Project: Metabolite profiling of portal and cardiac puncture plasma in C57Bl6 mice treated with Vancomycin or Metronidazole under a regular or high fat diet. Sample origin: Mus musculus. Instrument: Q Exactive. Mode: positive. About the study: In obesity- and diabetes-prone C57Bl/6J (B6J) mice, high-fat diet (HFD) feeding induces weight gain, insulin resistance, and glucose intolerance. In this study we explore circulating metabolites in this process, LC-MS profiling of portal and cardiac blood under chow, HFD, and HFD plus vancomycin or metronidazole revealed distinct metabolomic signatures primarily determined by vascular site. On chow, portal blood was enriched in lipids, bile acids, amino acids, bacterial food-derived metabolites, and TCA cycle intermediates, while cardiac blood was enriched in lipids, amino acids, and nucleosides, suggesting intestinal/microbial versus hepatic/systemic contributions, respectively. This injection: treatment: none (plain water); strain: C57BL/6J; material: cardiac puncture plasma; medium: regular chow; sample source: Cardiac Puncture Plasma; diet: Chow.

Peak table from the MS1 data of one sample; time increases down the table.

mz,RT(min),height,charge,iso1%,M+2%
149.992,7.95,2.0e6,1,4,8
372.049,7.95,7.7e5,1,9,9
467.105,7.95,2.8e5,-,-,-
646.120,7.95,2.4e5,1,18,-
578.133,7.95,2.2e5,1,25,-
492.306,7.95,1.9e5,1,26,-
91.058,7.95,1.3e6,1,13,-
165.966,7.95,1.0e6,1,2,15
245.047,7.95,6.3e5,1,8,-
261.021,7.95,4.2e5,-,-,-
758.562,7.95,2.7e5,-,-,-
562.323,7.95,2.3e5,1,30,-
535.092,7.95,2.0e5,1,25,-
504.339,7.96,1.5e6,1,26,3
356.075,7.96,1.4e6,1,12,-
520.314,7.96,1.1e6,1,27,7
313.033,7.96,6.9e5,1,8,-
615.367,7.96,4.5e5,1,25,7
522.354,7.96,3.0e5,-,-,-
546.350,7.96,2.5e5,1,31,-
138.054,7.97,1.0e6,-,-,-
513.335,7.97,2.1e5,-,-,-
468.306,7.98,2.7e6,1,24,4
601.316,7.98,2.8e5,1,30,-
202.118,7.98,2.4e6,1,9,2
348.068,7.98,2.0e6,1,10,2
490.288,7.98,1.2e6,1,25,3
506.262,7.98,1.2e6,1,26,7
550.288,7.98,4.6e5,1,27,10
534.313,7.98,4.4e5,1,26,-
370.050,7.98,3.0e5,1,14,-
512.332,7.99,7.8e5,-,-,-
118.060,7.99,3.5e5,-,-,-
474.288,7.99,2.6e5,-,-,-
156.016,7.99,1.9e5,-,-,-
131.117,7.99,4.4e5,1,6,-
355.279,7.99,7.2e5,1,18,-
103.130,8.00,2.8e5,-,-,-
487.296,8.01,3.4e5,2,48,-
176.010,8.02,5.3e5,-,-,-
160.036,8.02,3.0e5,1,9,-
75.099,8.02,5.9e5,-,-,-
106.086,8.02,3.8e5,-,-,-
114.091,8.03,2.4e6,1,7,-
304.173,8.03,6.4e5,1,21,-
176.028,8.03,2.8e5,-,-,-
86.060,8.03,1.9e5,-,-,-
143.117,8.04,2.1e6,1,7,-
126.091,8.04,1.2e6,1,9,-
270.108,8.04,4.5e5,1,13,8
254.135,8.04,5.3e5,1,14,-
133.068,8.04,5.2e5,1,11,-
165.099,8.04,2.2e5,-,-,-
133.060,8.05,2.3e6,-,-,-
146.980,8.05,3.0e5,-,-,-
217.103,8.05,1.9e5,-,-,-
76.039,8.05,2.1e6,-,-,-
334.258,8.05,4.2e5,1,23,-
146.117,8.06,2.4e5,-,-,-
173.200,8.07,2.9e5,-,-,-
170.021,8.07,2.1e5,-,-,-
171.016,8.07,9.4e5,-,-,-
134.044,8.07,2.7e5,-,-,-
264.125,8.07,3.7e5,-,-,-
154.047,8.07,3.3e5,-,-,-
354.137,8.07,2.2e5,1,24,-
208.971,8.08,5.2e5,1,5,15
578.318,8.08,2.2e5,1,30,-
239.147,8.08,2.0e5,-,-,-
540.363,8.08,2.2e5,-,-,-
658.806,8.08,2.0e5,-,-,-
155.042,8.09,2.5e6,1,4,-
177.024,8.09,1.3e6,1,5,-
171.016,8.09,1.2e6,1,6,7
518.319,8.09,1.1e6,1,24,-
192.998,8.09,9.8e5,-,-,-
636.323,8.09,4.7e5,2,59,-
391.121,8.09,4.1e5,-,-,-
135.976,8.09,3.7e5,-,-,-
87.055,8.09,3.5e5,-,-,-
633.319,8.09,2.9e5,2,72,-
562.344,8.09,2.8e5,1,35,-
103.131,8.09,2.7e5,-,-,-
546.350,8.09,2.1e5,-,-,-
120.003,8.09,1.2e6,1,3,-
625.332,8.09,5.0e5,2,74,-
152.067,8.09,3.3e5,-,-,-
614.341,8.09,2.2e5,2,69,-
174.049,8.09,2.0e5,-,-,-
346.007,8.09,1.9e5,-,-,-
116.034,8.09,1.8e5,-,-,-
256.095,8.10,2.2e5,1,15,-
647.314,8.10,5.1e5,2,77,-
655.301,8.10,2.5e5,2,64,-
213.037,8.10,2.0e5,-,-,-
658.305,8.11,2.9e5,1,28,-
90.054,8.11,1.7e6,1,4,-
427.300,8.11,3.0e5,-,-,-
496.803,8.12,2.7e5,-,-,-
345.137,8.12,9.6e5,1,14,6
496.301,8.14,4.5e5,1,21,-
169.057,8.15,1.9e6,-,-,-
173.077,8.15,2.9e5,-,-,-
84.044,8.15,2.8e5,-,-,-
152.147,8.15,1.2e6,1,6,-
77.079,8.16,1.1e6,1,7,-
110.026,8.16,5.5e5,-,-,-
152.140,8.16,1.8e5,-,-,-
509.309,8.17,2.7e5,2,48,-
100.111,8.17,1.9e5,-,-,-
272.206,8.18,2.4e5,-,-,-
244.586,8.19,6.0e5,-,-,-
203.113,8.19,4.5e5,-,-,-
391.281,8.19,2.3e5,-,-,-
543.113,8.19,2.3e5,-,-,-
222.987,8.19,3.7e5,-,-,-
70.065,8.19,1.4e6,-,-,-
207.013,8.19,1.4e6,-,-,-
488.164,8.19,8.0e5,1,31,-
171.075,8.19,7.7e5,-,-,-
127.049,8.19,3.7e5,-,-,-
375.063,8.19,3.0e5,-,-,-
526.120,8.19,1.9e5,-,-,-
167.021,8.20,2.2e6,1,8,8
101.070,8.20,2.1e6,1,3,-
315.125,8.20,1.3e6,-,-,-
191.039,8.20,2.5e6,-,-,-
148.073,8.20,1.8e6,1,3,-
247.165,8.20,1.0e6,1,18,-
168.005,8.20,6.6e5,-,-,-
170.055,8.20,4.8e5,-,-,-
290.158,8.21,2.1e6,1,18,-
219.096,8.21,4.7e5,-,-,-
186.029,8.21,3.0e5,-,-,-
129.065,8.21,2.1e5,-,-,-
128.070,8.21,2.0e5,-,-,-
536.332,8.21,1.9e5,-,-,-
161.091,8.21,1.2e6,-,-,-
132.101,8.21,1.1e6,-,-,-
527.140,8.21,4.5e5,1,31,-
102.054,8.21,2.8e5,-,-,-
316.128,8.21,2.2e5,-,-,-
337.107,8.22,6.3e5,-,-,-
203.138,8.22,6.1e5,-,-,-
359.089,8.22,5.9e5,-,-,-
183.073,8.23,3.6e5,-,-,-
199.047,8.23,2.1e5,-,-,-
231.132,8.24,1.9e5,-,-,-
160.034,8.24,5.4e5,-,-,-
114.066,8.24,2.2e5,-,-,-
240.100,8.25,1.7e6,1,19,-
151.096,8.25,4.0e5,-,-,-
512.332,8.25,1.9e6,1,29,6
138.052,8.25,7.9e5,-,-,-
550.288,8.25,4.9e5,1,32,-
534.314,8.26,1.3e6,1,28,2
276.179,8.26,2.5e5,-,-,-
172.058,8.26,8.3e5,2,16,-
217.128,8.26,4.3e5,1,7,-
146.117,8.26,3.3e5,-,-,-
180.571,8.26,2.0e5,-,-,-
382.117,8.27,4.8e5,1,18,-
117.073,8.27,2.0e6,-,-,-
130.086,8.27,4.1e5,1,13,-
398.091,8.28,8.1e5,1,23,-
220.018,8.28,7.0e5,-,-,-
449.128,8.28,5.4e5,1,34,-
139.020,8.28,4.3e5,1,5,-
518.816,8.28,4.2e5,-,-,-
169.031,8.28,2.8e5,-,-,-
222.015,8.28,2.5e5,-,-,-
174.148,8.28,2.0e5,-,-,-
191.102,8.30,2.1e5,-,-,-
160.132,8.32,5.3e5,-,-,-
207.206,8.33,1.3e6,1,15,-
243.182,8.33,1.2e6,1,13,33
100.075,8.34,2.2e5,-,-,-
148.113,8.34,2.4e5,-,-,-
199.156,8.35,3.0e5,-,-,-
90.976,8.36,2.4e5,-,-,-
116.106,8.36,1.9e5,-,-,-
365.114,8.37,7.3e5,1,20,-
175.107,8.37,2.5e5,-,-,-
144.981,8.38,4.7e5,-,-,-
146.980,8.38,3.4e5,-,-,-
173.077,8.38,2.7e5,-,-,-
357.295,8.39,5.8e5,1,12,-
379.174,8.39,2.5e5,-,-,-
161.129,8.40,5.6e5,-,-,-
105.110,8.40,2.7e6,-,-,-
540.327,8.40,1.1e6,2,55,-
385.289,8.40,4.7e5,1,25,-
90.054,8.41,1.0e6,-,-,-
276.142,8.41,5.4e5,-,-,-
133.073,8.41,2.2e6,-,-,-
132.070,8.42,1.4e6,-,-,-
375.713,8.42,5.5e5,2,54,-
123.080,8.42,2.4e5,-,-,-
185.988,8.42,2.5e5,-,-,-
137.051,8.43,2.7e5,-,-,-
